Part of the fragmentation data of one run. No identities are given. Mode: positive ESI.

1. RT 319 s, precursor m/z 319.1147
mz <- c(304.129, 303.120, 303.083, 302.117, 302.080, 301.221, 287.093, 273.221, 255.211, 109.101)
height <- c(26, 27, 10, 100, 35, 4, 6, 9, 5, 5)

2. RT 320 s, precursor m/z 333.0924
mz <- c(333.097, 318.053, 317.136, 317.100, 316.133, 316.096, 316.056, 315.201, 301.109, 301.073, 287.200, 269.189)
height <- c(52, 33, 22, 29, 81, 100, 7, 5, 10, 4, 6, 6)

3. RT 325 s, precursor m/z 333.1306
mz <- c(318.058, 317.136, 317.099, 316.133, 316.096, 316.056, 301.109, 287.201, 269.189, 91.055)
height <- c(14, 30, 23, 100, 73, 6, 10, 6, 4, 6)

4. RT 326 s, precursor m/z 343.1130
mz <- c(328.129, 327.115, 326.112, 253.085)
height <- c(12, 33, 100, 5)

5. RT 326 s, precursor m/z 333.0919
mz <- c(333.097, 318.145, 317.136, 317.099, 316.133, 316.096, 316.056, 315.198, 315.121, 301.109, 287.201, 269.194, 91.055)
height <- c(38, 13, 30, 24, 100, 85, 7, 4, 5, 10, 8, 5, 7)

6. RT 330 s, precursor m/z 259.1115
mz <- c(259.111, 246.123, 245.119, 244.088, 233.132, 232.121, 231.118, 217.097, 216.093, 215.085, 174.127, 129.018)
height <- c(100, 2, 14, 3, 1, 2, 8, 2, 9, 1, 1, 1)

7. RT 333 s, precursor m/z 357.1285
mz <- c(357.131, 342.145, 341.131, 340.128, 325.101)
height <- c(28, 12, 34, 100, 5)

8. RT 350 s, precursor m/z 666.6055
mz <- c(644.589, 643.587, 392.308, 391.305, 299.201, 253.195, 172.016, 171.014, 155.019, 153.003, 86.097)
height <- c(7, 10, 4, 16, 4, 4, 10, 100, 22, 11, 4)

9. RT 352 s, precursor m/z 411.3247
mz <- c(396.193, 394.319, 394.177, 393.315, 323.236, 227.143, 215.143, 213.128, 201.127, 192.110, 191.107, 175.112, 174.099, 173.096, 163.150, 149.132, 145.101, 137.134, 135.117, 123.118, 121.101, 109.102, 107.087, 97.103, 95.086, 93.070, 83.086, 81.070)
height <- c(4, 15, 4, 34, 4, 4, 9, 8, 4, 15, 100, 25, 8, 63, 4, 4, 6, 5, 7, 7, 9, 12, 7, 6, 12, 5, 11, 12)

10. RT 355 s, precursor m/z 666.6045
mz <- c(644.590, 643.588, 407.300, 392.308, 391.305, 172.016, 171.014, 155.019, 153.003)
height <- c(9, 14, 4, 7, 19, 11, 100, 21, 11)

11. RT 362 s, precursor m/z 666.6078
mz <- c(644.590, 643.588, 392.308, 391.305, 172.014, 171.014, 155.019, 153.003)
height <- c(7, 11, 5, 15, 12, 100, 22, 12)

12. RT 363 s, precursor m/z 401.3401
mz <- c(384.333, 383.330, 366.328, 365.319, 201.165, 199.151, 197.134, 185.083, 175.112, 173.135, 163.150, 163.113, 161.135, 159.117, 157.103, 157.015, 149.134, 147.117, 145.103, 137.134, 135.117, 133.103, 129.018, 125.134, 123.117, 121.103, 119.087, 111.118, 109.101, 107.086, 105.071, 97.102, 95.086, 93.071, 83.086, 81.070)
height <- c(27, 73, 15, 38, 12, 15, 13, 18, 29, 18, 19, 13, 19, 36, 19, 20, 20, 26, 21, 18, 48, 25, 42, 12, 38, 27, 18, 21, 57, 35, 15, 43, 100, 19, 34, 92)

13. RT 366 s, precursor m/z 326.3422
mz <- c(326.347, 284.294, 152.090, 151.087, 133.078, 124.077, 123.093, 106.066)
height <- c(87, 7, 8, 100, 4, 6, 5, 8)

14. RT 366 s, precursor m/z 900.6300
mz <- c(580.388, 579.373, 577.408, 510.304, 509.298, 493.276, 435.307, 434.300, 433.298, 425.211, 409.173, 339.099, 325.077, 307.215, 299.085, 297.105, 283.085, 281.106, 268.982, 267.094, 254.999, 254.967, 247.016, 240.983, 233.001, 231.216, 230.984, 230.005, 229.001, 217.201, 214.989, 213.007, 198.994, 197.015, 147.120, 91.058)
height <- c(6, 14, 6, 4, 11, 6, 7, 38, 100, 5, 12, 9, 12, 5, 7, 7, 11, 14, 6, 11, 9, 11, 12, 11, 7, 5, 5, 7, 54, 6, 20, 15, 5, 10, 22, 10)

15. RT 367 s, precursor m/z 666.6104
mz <- c(644.590, 643.587, 392.307, 391.306, 172.016, 171.014, 155.019, 153.003)
height <- c(8, 11, 5, 15, 10, 100, 22, 11)

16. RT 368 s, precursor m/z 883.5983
mz <- c(883.592, 579.385, 509.306, 495.283, 493.273, 447.351, 435.307, 434.300, 433.298, 409.172, 339.098, 325.077, 299.081, 297.104, 283.090, 281.110, 268.981, 267.094, 256.981, 255.003, 254.962, 247.011, 240.987, 233.000, 230.984, 230.006, 229.001, 217.202, 214.989, 213.006, 197.015, 147.120, 133.104, 95.087, 91.059, 81.071)
height <- c(10, 11, 10, 4, 10, 5, 4, 41, 100, 18, 9, 17, 4, 4, 10, 15, 7, 11, 8, 10, 23, 16, 14, 15, 8, 10, 68, 10, 24, 18, 9, 30, 10, 8, 12, 5)

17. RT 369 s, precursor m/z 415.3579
mz <- c(398.358, 397.347, 379.343, 253.198, 189.165, 185.134, 175.150, 175.114, 173.134, 171.118, 165.166, 163.150, 161.134, 159.119, 157.103, 149.135, 147.119, 145.102, 137.134, 135.117, 133.101, 123.118, 121.101, 119.086, 111.118, 109.101, 107.086, 104.072, 97.103, 95.086, 93.071, 91.055, 85.102, 83.086, 81.070, 79.055)
height <- c(29, 70, 29, 9, 10, 9, 12, 33, 11, 9, 9, 24, 16, 31, 10, 26, 31, 12, 19, 36, 39, 44, 41, 55, 9, 52, 54, 10, 26, 100, 23, 11, 10, 36, 74, 12)

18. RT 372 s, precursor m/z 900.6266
mz <- c(580.389, 579.375, 577.408, 509.294, 495.291, 493.274, 435.305, 434.300, 433.298, 409.172, 339.099, 325.077, 307.217, 299.085, 297.106, 283.089, 281.110, 270.999, 268.983, 267.095, 256.983, 255.003, 254.963, 247.012, 240.987, 232.999, 230.005, 229.001, 217.202, 214.989, 213.007, 198.994, 197.012, 147.122, 95.087, 91.058)
height <- c(5, 13, 5, 9, 5, 6, 5, 32, 100, 9, 9, 15, 5, 6, 7, 9, 15, 7, 7, 10, 6, 10, 15, 13, 8, 5, 7, 44, 7, 15, 14, 5, 10, 19, 5, 11)

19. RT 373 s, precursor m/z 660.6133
mz <- c(645.589, 644.590, 643.588, 407.308, 392.307, 391.306, 172.016, 171.014, 155.019, 153.003, 109.103, 95.087, 81.071)
height <- c(6, 27, 35, 5, 8, 20, 11, 100, 22, 18, 4, 4, 4)

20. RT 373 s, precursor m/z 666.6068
mz <- c(644.589, 643.587, 392.307, 391.305, 172.016, 171.014, 155.019, 153.003)
height <- c(9, 13, 6, 18, 11, 100, 20, 11)

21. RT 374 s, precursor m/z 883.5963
mz <- c(580.387, 579.388, 509.305, 495.282, 493.274, 435.305, 434.300, 433.298, 409.180, 339.098, 326.080, 325.076, 297.105, 283.089, 281.105, 272.978, 268.983, 267.095, 258.960, 256.982, 255.965, 254.999, 254.963, 247.012, 240.988, 233.000, 230.005, 229.001, 217.201, 214.986, 213.007, 198.993, 197.014, 147.120, 95.087, 91.058)
height <- c(5, 14, 13, 7, 10, 9, 41, 100, 14, 12, 5, 21, 11, 10, 16, 10, 13, 17, 5, 10, 5, 17, 39, 22, 14, 15, 12, 80, 14, 29, 25, 5, 14, 30, 5, 15)

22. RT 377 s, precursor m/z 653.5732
mz <- c(653.572, 637.319, 581.254, 187.030, 186.033, 185.030, 172.014, 171.014, 169.037, 167.021, 155.019, 153.003, 119.087, 95.087)
height <- c(100, 3, 4, 3, 7, 67, 4, 35, 17, 12, 9, 4, 3, 5)

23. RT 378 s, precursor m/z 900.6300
mz <- c(580.374, 579.376, 577.407, 509.296, 495.287, 493.273, 447.355, 435.296, 434.300, 433.298, 411.193, 409.172, 339.099, 325.076, 299.085, 297.105, 283.084, 281.105, 268.979, 267.094, 256.982, 254.999, 254.962, 247.012, 240.984, 232.997, 230.002, 229.001, 217.198, 214.989, 213.006, 198.994, 197.012, 147.120, 105.075, 91.058)
height <- c(7, 14, 5, 9, 5, 5, 5, 7, 36, 100, 5, 9, 5, 14, 6, 6, 8, 13, 6, 12, 5, 9, 10, 11, 8, 8, 7, 48, 7, 16, 16, 5, 7, 19, 5, 9)

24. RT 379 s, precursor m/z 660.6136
mz <- c(645.586, 644.590, 643.587, 392.308, 391.305, 172.016, 171.014, 155.019, 153.003)
height <- c(6, 22, 35, 7, 20, 10, 100, 18, 14)

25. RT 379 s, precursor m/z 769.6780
mz <- c(769.674, 447.354, 248.995, 248.016, 247.012, 234.000, 232.996, 231.002, 230.983, 230.005, 229.001, 215.989, 214.986, 214.010, 213.006, 198.991, 197.014, 109.103, 95.087, 81.071)
height <- c(38, 5, 8, 5, 27, 4, 21, 5, 8, 18, 100, 8, 41, 6, 29, 14, 15, 5, 5, 5)

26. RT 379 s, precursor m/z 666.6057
mz <- c(644.590, 643.587, 392.308, 391.305, 172.016, 171.014, 155.019, 153.005)
height <- c(6, 11, 5, 16, 10, 100, 22, 12)

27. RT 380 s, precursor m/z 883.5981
mz <- c(580.386, 579.372, 509.305, 495.290, 493.274, 447.353, 435.305, 434.300, 433.298, 409.169, 339.099, 325.083, 307.215, 299.084, 297.105, 283.090, 281.105, 270.997, 268.978, 267.095, 256.983, 254.998, 254.963, 247.016, 240.988, 232.996, 230.005, 229.001, 217.201, 214.989, 213.010, 198.994, 197.014, 147.122, 91.058)
height <- c(8, 14, 7, 8, 9, 6, 7, 37, 100, 14, 9, 18, 6, 7, 9, 9, 16, 7, 12, 13, 10, 13, 29, 16, 11, 12, 11, 65, 8, 16, 16, 7, 8, 26, 12)

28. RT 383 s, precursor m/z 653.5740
mz <- c(653.571, 573.445, 187.030, 186.033, 185.029, 172.017, 171.014, 169.035, 167.019, 155.019, 153.003, 95.087, 81.071)
height <- c(100, 3, 3, 6, 61, 4, 33, 15, 12, 7, 5, 3, 3)

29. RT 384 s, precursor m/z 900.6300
mz <- c(705.473, 580.386, 579.375, 577.408, 509.294, 495.287, 493.263, 447.348, 435.306, 434.300, 433.298, 409.172, 339.099, 325.077, 307.217, 299.079, 297.105, 283.089, 281.105, 268.978, 267.090, 256.982, 255.000, 254.962, 247.012, 240.983, 232.996, 230.002, 229.001, 217.198, 214.985, 213.007, 198.991, 197.012, 147.120, 91.058)
height <- c(5, 5, 13, 5, 9, 5, 7, 7, 6, 36, 100, 9, 7, 15, 5, 7, 9, 9, 14, 8, 12, 5, 11, 13, 12, 12, 8, 8, 50, 7, 21, 17, 7, 8, 20, 9)

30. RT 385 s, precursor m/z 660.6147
mz <- c(645.592, 644.590, 643.588, 407.301, 392.308, 391.305, 172.016, 171.014, 155.019, 153.003)
height <- c(5, 22, 32, 5, 6, 19, 9, 100, 21, 15)

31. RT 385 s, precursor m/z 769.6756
mz <- c(769.673, 447.348, 281.110, 267.094, 248.995, 248.015, 247.012, 234.000, 232.996, 231.001, 230.984, 230.002, 229.001, 228.980, 215.989, 214.985, 214.010, 213.006, 198.991, 197.014)
height <- c(71, 6, 4, 5, 8, 6, 34, 5, 20, 4, 8, 16, 100, 6, 6, 40, 6, 34, 10, 18)

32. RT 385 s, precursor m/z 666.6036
mz <- c(644.590, 643.587, 392.308, 391.306, 172.016, 171.014, 155.019, 153.003)
height <- c(8, 13, 6, 17, 10, 100, 20, 11)

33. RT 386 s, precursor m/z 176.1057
mz <- c(176.106, 161.083, 153.092, 136.088, 135.079, 135.069, 135.034, 134.071, 122.073, 119.051, 95.061, 94.054, 88.022, 82.054)
height <- c(75, 7, 9, 11, 100, 13, 11, 46, 4, 8, 17, 13, 13, 28)

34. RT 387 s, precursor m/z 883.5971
mz <- c(830.664, 579.375, 509.308, 495.292, 493.267, 434.300, 433.298, 409.171, 339.099, 326.082, 325.077, 307.217, 299.084, 297.104, 283.089, 281.110, 274.992, 268.980, 267.094, 256.979, 255.968, 255.000, 254.962, 247.016, 240.984, 232.997, 230.005, 229.001, 217.201, 214.985, 213.006, 198.994, 197.015, 147.120, 133.106, 91.058)
height <- c(6, 13, 7, 6, 11, 33, 100, 11, 9, 6, 17, 6, 6, 6, 9, 12, 5, 11, 8, 12, 7, 13, 30, 18, 12, 11, 9, 59, 5, 21, 19, 8, 9, 28, 6, 14)

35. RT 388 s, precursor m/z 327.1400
mz <- c(314.084, 152.090, 151.087, 124.077, 123.093, 106.067)
height <- c(10, 8, 100, 6, 5, 6)

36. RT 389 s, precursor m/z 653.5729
mz <- c(653.572, 419.310, 411.360, 186.033, 185.029, 172.016, 171.014, 169.035, 167.019, 155.019, 153.006)
height <- c(100, 2, 5, 6, 59, 4, 26, 14, 11, 6, 5)

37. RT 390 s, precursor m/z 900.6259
mz <- c(580.387, 579.374, 577.409, 509.295, 495.290, 493.265, 447.346, 435.307, 434.300, 433.298, 409.172, 341.115, 339.099, 325.077, 307.217, 299.079, 297.106, 283.084, 281.105, 268.983, 267.090, 256.979, 255.003, 254.963, 247.016, 240.987, 232.996, 231.218, 230.005, 229.001, 217.201, 214.986, 213.006, 197.012, 147.120, 91.058)
height <- c(6, 13, 7, 11, 6, 8, 7, 7, 38, 100, 11, 4, 7, 13, 5, 8, 6, 7, 13, 6, 13, 7, 10, 14, 12, 7, 8, 5, 7, 53, 6, 18, 18, 8, 18, 11)

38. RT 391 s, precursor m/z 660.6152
mz <- c(645.588, 644.589, 643.588, 392.308, 391.305, 172.016, 171.014, 155.019, 153.003)
height <- c(5, 20, 32, 8, 20, 10, 100, 21, 15)

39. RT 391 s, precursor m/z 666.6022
mz <- c(644.590, 643.587, 392.308, 391.305, 172.016, 171.014, 155.019, 153.003)
height <- c(8, 12, 5, 16, 11, 100, 22, 12)

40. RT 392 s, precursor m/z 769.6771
mz <- c(769.674, 447.354, 435.286, 297.106, 281.109, 248.990, 248.017, 247.012, 232.996, 231.002, 230.983, 230.002, 229.001, 228.980, 215.986, 214.986, 213.006, 198.991, 197.012)
height <- c(64, 4, 5, 4, 6, 10, 6, 33, 26, 4, 7, 18, 100, 6, 8, 43, 33, 13, 20)

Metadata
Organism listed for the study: Homo sapiens
Instrument: Q Exactive
Preparation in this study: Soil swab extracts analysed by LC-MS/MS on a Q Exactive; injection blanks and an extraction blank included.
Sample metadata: setting: pine forest; treatment: corpse decomposition; material: soil beneath corpse left hip; health: pre rupture; time: 4 days since placement
Dataset: Soil from Forensics Body Decomposition Project
